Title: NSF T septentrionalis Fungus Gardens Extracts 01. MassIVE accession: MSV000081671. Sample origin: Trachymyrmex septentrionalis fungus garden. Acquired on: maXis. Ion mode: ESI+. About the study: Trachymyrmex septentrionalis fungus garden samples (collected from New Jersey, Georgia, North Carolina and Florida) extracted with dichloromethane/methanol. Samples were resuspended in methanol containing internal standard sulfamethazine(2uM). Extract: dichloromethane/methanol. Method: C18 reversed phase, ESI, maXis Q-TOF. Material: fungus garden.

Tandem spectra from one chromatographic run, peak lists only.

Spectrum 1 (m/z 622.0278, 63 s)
622.0308 -- 1.000
477.9830 -- 0.139
308.1244 -- 0.134
468.3819 -- 0.117
493.9153 -- 0.114
471.0228 -- 0.105
275.0486 -- 0.096
341.9908 -- 0.096
236.0545 -- 0.095
331.9583 -- 0.091

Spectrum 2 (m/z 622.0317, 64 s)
622.0331 -- 1.000
540.0142 -- 0.207
331.9550 -- 0.168
556.8218 -- 0.132
322.1204 -- 0.127
558.0199 -- 0.120
502.0087 -- 0.116
252.0175 -- 0.113
612.0433 -- 0.105
579.1064 -- 0.104

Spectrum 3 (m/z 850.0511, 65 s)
807.9988 -- 1.000
809.0131 -- 0.205
556.0316 -- 0.121
808.1063 -- 0.111
675.9791 -- 0.104
577.0206 -- 0.100
590.0329 -- 0.095
451.9332 -- 0.093
608.9481 -- 0.093
574.9586 -- 0.091

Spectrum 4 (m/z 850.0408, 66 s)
808.0005 -- 1.000
596.5346 -- 0.112
235.0950 -- 0.110
467.5391 -- 0.108
601.2435 -- 0.104
550.1638 -- 0.094
490.9445 -- 0.089
808.9821 -- 0.082
199.2139 -- 0.081
574.6304 -- 0.076

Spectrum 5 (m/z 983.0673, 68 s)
922.0078 -- 1.000
923.0195 -- 0.168
606.0285 -- 0.122
716.1063 -- 0.112
575.4360 -- 0.104
403.3776 -- 0.096
832.9845 -- 0.087
571.1576 -- 0.085
393.0353 -- 0.080
640.1006 -- 0.080

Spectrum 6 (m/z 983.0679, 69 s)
922.0072 -- 1.000
922.0590 -- 0.223
661.9280 -- 0.125
632.2503 -- 0.120
588.5515 -- 0.108
489.4233 -- 0.100
705.4669 -- 0.099
767.1697 -- 0.089
537.0740 -- 0.085
197.1121 -- 0.084

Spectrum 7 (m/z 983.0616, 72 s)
922.0142 -- 1.000
760.6702 -- 0.150
922.9943 -- 0.114
297.0581 -- 0.111
181.0816 -- 0.104
726.4982 -- 0.102
668.4810 -- 0.095
680.9550 -- 0.094
680.5615 -- 0.091
605.1179 -- 0.089

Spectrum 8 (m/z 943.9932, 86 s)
943.9932 -- 1.000
684.0169 -- 0.199
542.8879 -- 0.156
705.4689 -- 0.155
694.4733 -- 0.152
258.0475 -- 0.147
686.4924 -- 0.145
620.5887 -- 0.143
255.0464 -- 0.138
704.9826 -- 0.137

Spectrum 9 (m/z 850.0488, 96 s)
807.9988 -- 1.000
809.0089 -- 0.203
848.3202 -- 0.147
539.1904 -- 0.126
599.8862 -- 0.125
549.0109 -- 0.118
709.5515 -- 0.113
344.9818 -- 0.112
483.5097 -- 0.098
674.9773 -- 0.098

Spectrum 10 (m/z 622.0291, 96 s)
622.0314 -- 1.000
540.0197 -- 0.205
491.8349 -- 0.105
536.9109 -- 0.104
221.0817 -- 0.102
346.0061 -- 0.097
325.0465 -- 0.096
558.0283 -- 0.096
299.0273 -- 0.095
369.0014 -- 0.095

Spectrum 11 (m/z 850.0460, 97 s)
808.0002 -- 1.000
809.0023 -- 0.446
497.7358 -- 0.187
585.9777 -- 0.151
352.1474 -- 0.140
451.9471 -- 0.124
590.8905 -- 0.124
654.4950 -- 0.104
606.9561 -- 0.096
646.8234 -- 0.096

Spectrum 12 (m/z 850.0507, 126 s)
808.0037 -- 1.000
809.0213 -- 0.200
543.8974 -- 0.190
617.5390 -- 0.186
638.0677 -- 0.184
508.0941 -- 0.170
249.1455 -- 0.168
546.4684 -- 0.168
814.1912 -- 0.143
551.1660 -- 0.141

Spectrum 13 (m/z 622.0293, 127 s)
622.0278 -- 1.000
540.0103 -- 0.180
425.0247 -- 0.120
518.0520 -- 0.111
490.1482 -- 0.100
367.1150 -- 0.087
309.0508 -- 0.068
329.9550 -- 0.068
401.8547 -- 0.055
552.0399 -- 0.055

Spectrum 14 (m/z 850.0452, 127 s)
807.9894 -- 1.000
808.9916 -- 0.176
361.9100 -- 0.166
468.9840 -- 0.147
653.9693 -- 0.147
566.8402 -- 0.138
591.0896 -- 0.137
532.9426 -- 0.116
731.0822 -- 0.116
693.9883 -- 0.112

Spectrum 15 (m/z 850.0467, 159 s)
808.0065 -- 1.000
582.4021 -- 0.128
301.0747 -- 0.127
675.9828 -- 0.125
519.0762 -- 0.107
515.6660 -- 0.104
665.0766 -- 0.104
603.5298 -- 0.094
567.5452 -- 0.093
553.1447 -- 0.086

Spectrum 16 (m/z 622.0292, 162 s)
622.0292 -- 1.000
224.0724 -- 0.216
540.0125 -- 0.196
415.0753 -- 0.175
373.0987 -- 0.173
325.0392 -- 0.165
323.0562 -- 0.149
307.1298 -- 0.143
416.9594 -- 0.137
619.1750 -- 0.133

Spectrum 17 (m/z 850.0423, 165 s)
808.0054 -- 1.000
593.0150 -- 0.159
442.9379 -- 0.137
640.2590 -- 0.120
680.6028 -- 0.112
422.8878 -- 0.109
523.9460 -- 0.109
526.0264 -- 0.105
811.0110 -- 0.103
221.1794 -- 0.100

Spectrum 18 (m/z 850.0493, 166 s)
807.9993 -- 1.000
809.0047 -- 0.238
535.1448 -- 0.205
286.0757 -- 0.145
675.9758 -- 0.144
289.0759 -- 0.134
435.1426 -- 0.126
501.0152 -- 0.122
225.1025 -- 0.120
262.1067 -- 0.118

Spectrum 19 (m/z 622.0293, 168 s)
622.0253 -- 1.000
349.1254 -- 0.143
254.0829 -- 0.107
307.1647 -- 0.092
395.9600 -- 0.084
473.0697 -- 0.083
325.9491 -- 0.083
342.0628 -- 0.082
373.1576 -- 0.080
455.0828 -- 0.076

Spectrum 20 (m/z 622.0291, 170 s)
622.0325 -- 1.000
341.1848 -- 0.192
558.0223 -- 0.192
533.1991 -- 0.149
489.0984 -- 0.146
313.1298 -- 0.145
323.0971 -- 0.142
453.1241 -- 0.142
295.1884 -- 0.134
386.2145 -- 0.134

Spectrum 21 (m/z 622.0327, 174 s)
622.0256 -- 1.000
341.1313 -- 0.216
558.0143 -- 0.178
412.0288 -- 0.166
441.1042 -- 0.158
293.1749 -- 0.155
540.0035 -- 0.153
347.0470 -- 0.151
469.1830 -- 0.149
578.9614 -- 0.146

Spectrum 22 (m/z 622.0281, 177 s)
622.0252 -- 1.000
558.0218 -- 0.284
551.0723 -- 0.182
467.1664 -- 0.181
477.9821 -- 0.176
331.1107 -- 0.170
443.1400 -- 0.170
341.1981 -- 0.168
219.1547 -- 0.162
455.9792 -- 0.159

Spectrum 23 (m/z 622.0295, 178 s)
622.0319 -- 1.000
540.0025 -- 0.225
337.1561 -- 0.179
325.1558 -- 0.164
287.9481 -- 0.150
297.0602 -- 0.146
344.9648 -- 0.142
372.1153 -- 0.131
299.2077 -- 0.128
253.1169 -- 0.125

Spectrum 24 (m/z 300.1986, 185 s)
216.1243 -- 1.000
202.1108 -- 0.899
256.1898 -- 0.514
167.0699 -- 0.282
228.1230 -- 0.255
184.0040 -- 0.244
281.1362 -- 0.244
241.1423 -- 0.217
280.9203 -- 0.196
209.0851 -- 0.189

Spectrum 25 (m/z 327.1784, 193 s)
327.1773 -- 1.000
325.1572 -- 0.263
256.1704 -- 0.200
247.0265 -- 0.176
298.0375 -- 0.173
273.1350 -- 0.168
200.0727 -- 0.160
295.1805 -- 0.157
203.0909 -- 0.152
317.0995 -- 0.146

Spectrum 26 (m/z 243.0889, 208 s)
198.0666 -- 1.000
243.0875 -- 0.481
216.0756 -- 0.168
225.0743 -- 0.155
172.0881 -- 0.146
212.1052 -- 0.115
179.1077 -- 0.100
199.0745 -- 0.094
173.0930 -- 0.089
226.9912 -- 0.079

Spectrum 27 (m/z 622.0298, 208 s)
622.0281 -- 1.000
558.0242 -- 0.260
255.0933 -- 0.218
373.1802 -- 0.207
313.0835 -- 0.200
433.1325 -- 0.187
303.1548 -- 0.183
273.1514 -- 0.179
496.0834 -- 0.178
619.2792 -- 0.174

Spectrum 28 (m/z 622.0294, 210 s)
622.0307 -- 1.000
273.0912 -- 0.235
379.1594 -- 0.182
619.2710 -- 0.168
620.3052 -- 0.153
582.2326 -- 0.132
433.1323 -- 0.129
418.1297 -- 0.127
550.2400 -- 0.120
207.0199 -- 0.119

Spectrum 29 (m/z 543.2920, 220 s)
485.2501 -- 1.000
486.2477 -- 0.627
543.2909 -- 0.428
227.0618 -- 0.314
541.2667 -- 0.270
325.1371 -- 0.262
406.2439 -- 0.232
541.3020 -- 0.229
201.1240 -- 0.227
213.1220 -- 0.225

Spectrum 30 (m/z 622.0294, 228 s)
622.0262 -- 1.000
323.1030 -- 0.218
396.1635 -- 0.181
601.3911 -- 0.165
619.3201 -- 0.159
603.2917 -- 0.157
475.1568 -- 0.153
558.2057 -- 0.150
563.2053 -- 0.147
487.6802 -- 0.142
